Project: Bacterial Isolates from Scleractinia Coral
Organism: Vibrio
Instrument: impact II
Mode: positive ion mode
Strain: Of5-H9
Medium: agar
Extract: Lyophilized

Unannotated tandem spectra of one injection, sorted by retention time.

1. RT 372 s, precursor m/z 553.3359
ProductMz  Abund
=====================
70.065     0.29
126.056    0.05
155.118    0.06
229.155    0.92
326.208    1.00

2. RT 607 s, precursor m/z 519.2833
ProductMz  Abund
=====================
85.064     0.05
128.107    0.06
220.170    1.00
276.196    0.10
320.259    0.11
378.266    0.09
476.241    0.08
519.282    0.42

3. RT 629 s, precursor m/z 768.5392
ProductMz  Abund
=====================
376.260    1.00
393.286    0.36
398.242    0.40

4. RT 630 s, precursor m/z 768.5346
ProductMz  Abund
=====================
376.260    1.00
393.286    0.37
398.241    0.41

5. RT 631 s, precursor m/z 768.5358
ProductMz  Abund
=====================
376.259    1.00
393.286    0.36
398.242    0.39
582.860    0.02

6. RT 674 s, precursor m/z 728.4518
ProductMz  Abund
=====================
216.063    0.04
285.243    0.16
297.242    0.68
438.262    1.00

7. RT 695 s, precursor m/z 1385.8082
ProductMz  Abund
=====================
311.258    1.00
452.276    0.41
903.543    0.30
1385.804   0.03

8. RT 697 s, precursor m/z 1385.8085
ProductMz  Abund
=====================
311.258    1.00
452.277    0.42
903.544    0.28
1385.807   0.03

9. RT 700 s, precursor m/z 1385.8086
ProductMz  Abund
=====================
311.258    1.00
452.277    0.42
903.545    0.30
1385.810   0.03

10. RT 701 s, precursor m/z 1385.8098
ProductMz  Abund
=====================
311.259    1.00
452.278    0.40
903.546    0.28
1385.809   0.03

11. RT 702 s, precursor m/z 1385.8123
ProductMz  Abund
=====================
311.258    1.00
452.278    0.46
903.546    0.33
1385.815   0.03

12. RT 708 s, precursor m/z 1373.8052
ProductMz  Abund
=====================
311.259    0.38
434.267    0.16
452.277    1.00
903.547    0.43

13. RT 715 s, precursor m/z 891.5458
ProductMz  Abund
=====================
216.063    0.05
299.257    1.00
311.258    0.43
440.277    0.46
452.277    0.54
891.546    0.14

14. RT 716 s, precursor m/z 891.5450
ProductMz  Abund
=====================
155.011    0.03
216.064    0.05
299.258    1.00
311.259    0.51
440.277    0.52
452.277    0.70
891.547    0.17

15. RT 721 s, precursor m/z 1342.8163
ProductMz  Abund
=====================
299.260    0.10
311.258    0.25
422.268    0.07
434.268    0.17
440.278    0.41
452.278    1.00
891.546    0.29
903.548    0.21
1342.817   0.14

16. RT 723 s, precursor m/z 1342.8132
ProductMz  Abund
=====================
311.258    0.08
422.267    0.03
434.268    0.09
440.277    0.40
452.277    1.00
891.545    0.13
903.546    0.10
1342.814   0.18

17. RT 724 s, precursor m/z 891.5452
ProductMz  Abund
=====================
155.010    0.06
216.063    0.10
237.221    0.03
268.264    0.05
280.263    0.06
299.258    0.79
311.258    0.84
379.225    0.04
391.225    0.03
422.266    0.05
434.267    0.04
440.276    0.81
452.276    1.00
891.544    0.20

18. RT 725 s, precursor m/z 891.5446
ProductMz  Abund
=====================
155.010    0.06
216.063    0.09
268.263    0.05
280.263    0.06
299.258    0.80
300.262    0.14
311.258    0.84
312.261    0.17
379.225    0.05
422.266    0.05
434.266    0.05
440.276    0.79
452.276    1.00
891.544    0.19

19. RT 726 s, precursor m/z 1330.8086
ProductMz  Abund
=====================
216.063    0.02
299.258    0.26
311.258    0.16
422.266    0.18
434.266    0.09
440.277    1.00
452.277    0.58
879.544    0.19
891.544    0.38
1330.813   0.14

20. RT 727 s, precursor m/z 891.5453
ProductMz  Abund
=====================
155.010    0.05
216.063    0.07
268.263    0.04
280.264    0.05
299.258    0.59
311.258    0.64
379.224    0.04
391.224    0.03
422.266    0.04
434.267    0.04
440.277    0.79
452.276    1.00
891.544    0.20

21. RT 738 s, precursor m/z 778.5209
ProductMz  Abund
=====================
311.259    0.09
313.275    1.00
452.279    0.13
454.293    0.44

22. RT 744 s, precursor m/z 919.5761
ProductMz  Abund
=====================
216.062    0.04
294.278    0.02
311.258    0.04
313.273    1.00
325.273    0.37
452.277    0.04
454.292    0.38
466.292    0.52
919.573    0.13

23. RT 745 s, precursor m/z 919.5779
ProductMz  Abund
=====================
216.062    0.03
294.278    0.03
311.256    0.03
313.273    1.00
325.273    0.37
452.275    0.03
454.291    0.38
466.291    0.49
919.574    0.11

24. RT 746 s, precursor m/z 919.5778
ProductMz  Abund
=====================
216.062    0.03
294.279    0.02
313.273    1.00
325.273    0.33
448.280    0.02
452.276    0.02
454.291    0.39
466.291    0.50
919.575    0.11

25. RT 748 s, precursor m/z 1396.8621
ProductMz  Abund
=====================
313.273    0.21
325.274    0.22
448.281    0.14
454.293    0.10
466.292    1.00
919.578    0.07
931.575    0.30
1396.859   0.12

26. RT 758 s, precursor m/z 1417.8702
ProductMz  Abund
=====================
313.274    0.22
436.282    0.15
454.292    1.00
907.575    0.43
1417.870   0.05

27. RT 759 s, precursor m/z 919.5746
ProductMz  Abund
=====================
155.011    0.06
216.064    0.10
313.274    0.76
325.274    0.75
448.282    0.05
454.293    0.77
466.293    1.00
919.577    0.34

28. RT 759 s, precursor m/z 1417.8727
ProductMz  Abund
=====================
313.274    0.21
436.283    0.15
454.293    1.00
907.577    0.40
1417.874   0.06

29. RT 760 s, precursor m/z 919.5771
ProductMz  Abund
=====================
155.011    0.06
216.063    0.08
294.281    0.05
313.274    0.68
325.274    0.73
393.241    0.04
454.293    0.79
466.293    1.00
919.577    0.32

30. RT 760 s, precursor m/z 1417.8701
ProductMz  Abund
=====================
313.274    0.20
436.283    0.16
454.293    1.00
907.576    0.41
1417.872   0.05

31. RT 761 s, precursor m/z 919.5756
ProductMz  Abund
=====================
155.011    0.06
216.064    0.08
294.280    0.05
313.274    0.68
325.274    0.79
454.293    0.82
466.293    1.00
919.577    0.35

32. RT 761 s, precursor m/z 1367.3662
ProductMz  Abund
=====================
313.274    0.09
436.282    0.08
454.293    1.00
466.294    0.22
907.575    0.19
919.577    0.09
1363.873   0.07

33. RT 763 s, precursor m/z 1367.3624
ProductMz  Abund
=====================
313.274    0.10
436.282    0.08
454.293    1.00
466.293    0.16
907.576    0.17
919.575    0.06
1363.868   0.07

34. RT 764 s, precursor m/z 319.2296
ProductMz  Abund
=====================
83.086     0.08
97.101     0.05
220.170    0.16
287.203    1.00
319.230    0.14

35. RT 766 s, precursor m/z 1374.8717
ProductMz  Abund
=====================
313.273    0.24
339.289    0.29
436.281    0.14
454.292    1.00
466.291    0.05
480.307    0.15
907.574    0.22
933.591    0.10

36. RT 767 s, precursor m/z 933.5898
ProductMz  Abund
=====================
216.063    0.03
313.273    0.26
339.289    1.00
436.282    0.02
454.292    0.34
480.307    0.47
933.590    0.12

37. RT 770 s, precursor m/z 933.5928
ProductMz  Abund
=====================
216.063    0.03
313.274    0.26
339.289    1.00
340.293    0.22
436.282    0.02
454.292    0.35
480.308    0.48
933.590    0.11

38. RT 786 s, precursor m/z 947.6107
ProductMz  Abund
=====================
155.010    0.02
216.064    0.05
308.295    0.03
327.289    1.00
339.289    0.43
462.298    0.03
468.308    0.46
480.308    0.58
947.606    0.21

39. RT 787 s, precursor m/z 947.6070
ProductMz  Abund
=====================
155.010    0.03
216.064    0.05
308.296    0.03
327.289    1.00
339.290    0.45
462.297    0.03
468.308    0.50
480.308    0.64
947.607    0.23

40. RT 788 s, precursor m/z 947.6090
ProductMz  Abund
=====================
155.011    0.03
216.063    0.06
296.295    0.03
308.295    0.04
327.290    1.00
339.290    0.50
419.257    0.02
462.298    0.03
468.309    0.57
480.308    0.72
947.608    0.24

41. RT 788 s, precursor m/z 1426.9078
ProductMz  Abund
=====================
327.290    0.28
339.291    0.16
462.299    0.12
468.310    0.34
480.309    1.00
947.608    0.22
959.609    0.14
1426.910   0.18

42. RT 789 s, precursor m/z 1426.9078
ProductMz  Abund
=====================
327.290    0.09
339.291    0.05
462.299    0.06
468.310    0.44
480.309    1.00
947.609    0.12
959.610    0.07
1426.911   0.21

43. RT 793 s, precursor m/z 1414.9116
ProductMz  Abund
=====================
327.289    0.07
450.298    0.07
462.298    0.04
468.308    1.00
480.308    0.60
935.608    0.08
947.606    0.14
1414.907   0.24

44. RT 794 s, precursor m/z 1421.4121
ProductMz  Abund
=====================
327.289    0.08
339.290    0.08
468.309    0.93
480.308    1.00
935.608    0.12
947.606    0.23
959.606    0.08
1414.907   0.05

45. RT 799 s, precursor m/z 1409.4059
ProductMz  Abund
=====================
327.289    0.08
450.297    0.07
468.308    1.00
480.309    0.20
935.604    0.19
947.605    0.11
1405.914   0.06

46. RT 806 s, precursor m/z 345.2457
ProductMz  Abund
=====================
67.054     0.04
81.070     0.17
95.085     0.17
313.219    1.00
345.245    0.18

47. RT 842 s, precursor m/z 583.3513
ProductMz  Abund
=====================
130.065    0.14
172.134    0.05
313.274    0.65
454.293    1.00

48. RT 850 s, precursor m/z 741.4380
ProductMz  Abund
=====================
95.086     0.06
111.117    0.03
259.173    1.00
569.423    0.43
741.438    0.12

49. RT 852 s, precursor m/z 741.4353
ProductMz  Abund
=====================
97.101     0.05
111.116    0.03
259.173    1.00
277.185    0.03
569.422    0.35
741.436    0.11

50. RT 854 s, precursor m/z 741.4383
ProductMz  Abund
=====================
69.071     0.02
95.085     0.05
109.101    0.03
259.173    1.00
287.205    0.04
569.422    0.39
741.436    0.11

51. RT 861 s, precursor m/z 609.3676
ProductMz  Abund
=====================
95.086     0.02
130.065    0.13
172.134    0.04
339.290    0.50
480.308    1.00

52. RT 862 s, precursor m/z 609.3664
ProductMz  Abund
=====================
95.085     0.03
130.066    0.11
172.134    0.05
216.065    0.02
339.290    0.51
480.308    1.00

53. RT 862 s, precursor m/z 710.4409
ProductMz  Abund
=====================
83.086     0.02
95.085     0.04
231.178    0.05
259.173    1.00
287.204    0.04
361.236    0.05
569.424    0.13
710.442    0.30

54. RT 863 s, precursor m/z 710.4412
ProductMz  Abund
=====================
97.101     0.04
121.101    0.02
231.178    0.06
259.173    1.00
361.236    0.16
369.244    0.04
569.423    0.14
710.442    0.36

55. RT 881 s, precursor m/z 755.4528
ProductMz  Abund
=====================
83.085     0.03
97.101     0.04
109.101    0.03
245.193    0.07
273.188    1.00
583.438    0.31
755.449    0.10

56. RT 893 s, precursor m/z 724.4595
ProductMz  Abund
=====================
83.086     0.03
95.086     0.03
97.101     0.04
245.193    0.06
273.188    1.00
287.205    0.04
583.438    0.11
724.458    0.34

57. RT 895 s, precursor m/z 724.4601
ProductMz  Abund
=====================
83.086     0.02
97.101     0.03
109.101    0.02
245.194    0.06
259.173    0.06
273.188    1.00
287.204    0.07
291.199    0.03
583.437    0.14
724.455    0.36

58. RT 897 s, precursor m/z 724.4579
ProductMz  Abund
=====================
83.086     0.03
95.086     0.02
97.101     0.04
109.101    0.03
245.194    0.05
259.173    0.08
273.188    1.00
287.204    0.08
583.439    0.13
724.457    0.36

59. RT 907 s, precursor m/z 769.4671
ProductMz  Abund
=====================
83.086     0.03
95.086     0.02
97.101     0.03
121.101    0.02
259.210    0.06
273.191    0.02
287.205    1.00
597.455    0.34
769.469    0.12

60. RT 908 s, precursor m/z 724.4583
ProductMz  Abund
=====================
109.102    0.04
245.158    0.07
273.190    1.00
287.205    0.11
583.440    0.13
724.459    0.42
